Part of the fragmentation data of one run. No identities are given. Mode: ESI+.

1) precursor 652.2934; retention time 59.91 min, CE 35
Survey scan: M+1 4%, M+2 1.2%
Ion m/z|I
619.3259|100
620.3439|38
618.5452|13
271.1377|13
520.2248|10
272.2015|8
527.2645|6
519.1794|4
526.3602|3
601.3619|3
617.3050|3
495.2828|2
528.3288|2

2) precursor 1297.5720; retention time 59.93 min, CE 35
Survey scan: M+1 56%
Ion m/z|I
648.2645|100
649.2799|71
617.3091|36
616.3298|31
450.2258|11
650.3969|9
599.3741|6
618.1798|5
451.1286|4
479.7974|4
1141.2999|4
938.4302|3
1028.4604|3
462.3536|3

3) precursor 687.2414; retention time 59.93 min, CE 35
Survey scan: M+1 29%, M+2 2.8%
Ion m/z|I
655.3193|100
654.5651|12
611.3727|2

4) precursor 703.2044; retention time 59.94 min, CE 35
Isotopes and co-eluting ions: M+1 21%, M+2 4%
Ion m/z|I
671.2065|100
579.2016|58
670.1948|46
578.3652|22
547.2136|15
580.2558|9
577.5632|9
546.3335|7
549.2797|7
537.1888|5
548.2797|4
675.3042|3

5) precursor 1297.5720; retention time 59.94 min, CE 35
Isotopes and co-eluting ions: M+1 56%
Ion m/z|I
649.3430|100
617.3634|32
650.3225|8
616.5474|7
452.1885|6
648.2251|6
479.2885|5
599.2512|5
1265.1185|2
445.2740|2

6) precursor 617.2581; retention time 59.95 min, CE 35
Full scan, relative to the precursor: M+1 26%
Ion m/z|I
451.2433|100
599.2863|83
463.2727|73
479.3829|46
480.2145|43
493.2861|32
452.1877|31
571.3665|16
453.3256|9
433.2999|7
589.3445|7
481.3174|6
313.1017|5
339.2018|4

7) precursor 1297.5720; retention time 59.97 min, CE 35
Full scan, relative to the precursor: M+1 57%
Ion m/z|I
648.2433|100
649.2928|84
617.4489|31
616.4132|23
650.5156|9
525.2667|7
570.5691|6
451.1874|6
589.4729|4
891.2147|3
698.4940|3
433.4572|3
599.6299|3
453.4384|2

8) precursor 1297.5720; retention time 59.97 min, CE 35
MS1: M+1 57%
Ion m/z|I
649.1946|100
617.3815|32
650.0427|6
616.6984|4
452.3766|4
451.4008|3
599.4712|3

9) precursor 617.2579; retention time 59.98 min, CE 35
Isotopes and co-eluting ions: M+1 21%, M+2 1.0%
Ion m/z|I
451.2352|100
599.2923|75
463.2186|74
479.4609|41
493.3057|34
480.2734|30
452.2761|26
453.3536|9
571.4284|8
589.4460|7
481.2300|6
433.3737|6
339.3745|4
313.2071|4

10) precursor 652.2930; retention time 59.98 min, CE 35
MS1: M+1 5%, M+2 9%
Ion m/z|I
619.2488|100
620.2571|77
271.0765|11
520.1724|10
272.1611|9
527.2316|6
519.3283|5
495.3290|4
528.1900|4
496.2946|3
617.4844|3
526.2651|3
602.4266|2
601.3412|2

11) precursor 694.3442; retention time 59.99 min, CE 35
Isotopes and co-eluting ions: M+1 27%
Ion m/z|I
674.4011|100
374.3576|32
689.5075|32
640.6537|20
424.1061|18

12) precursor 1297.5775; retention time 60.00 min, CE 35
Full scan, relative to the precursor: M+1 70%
Ion m/z|I
649.2762|100
617.3799|33
648.5240|19
451.2167|5
650.3523|5
452.2753|4
616.2108|4
599.3477|3
463.3063|3
433.3943|3
525.2853|3
479.2592|3
480.2725|2

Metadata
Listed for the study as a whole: Petroselinum crispum, blank sample
Acquired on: LTQ-FT (Thermo Fisher Scientific)
Sample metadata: tissue: shoot; treatment: cultivation shelf grown, 15N labeled; cultivar: Paramount; organism: Petroselinum crispum
Study: LC-MS analysis of parsley
Repository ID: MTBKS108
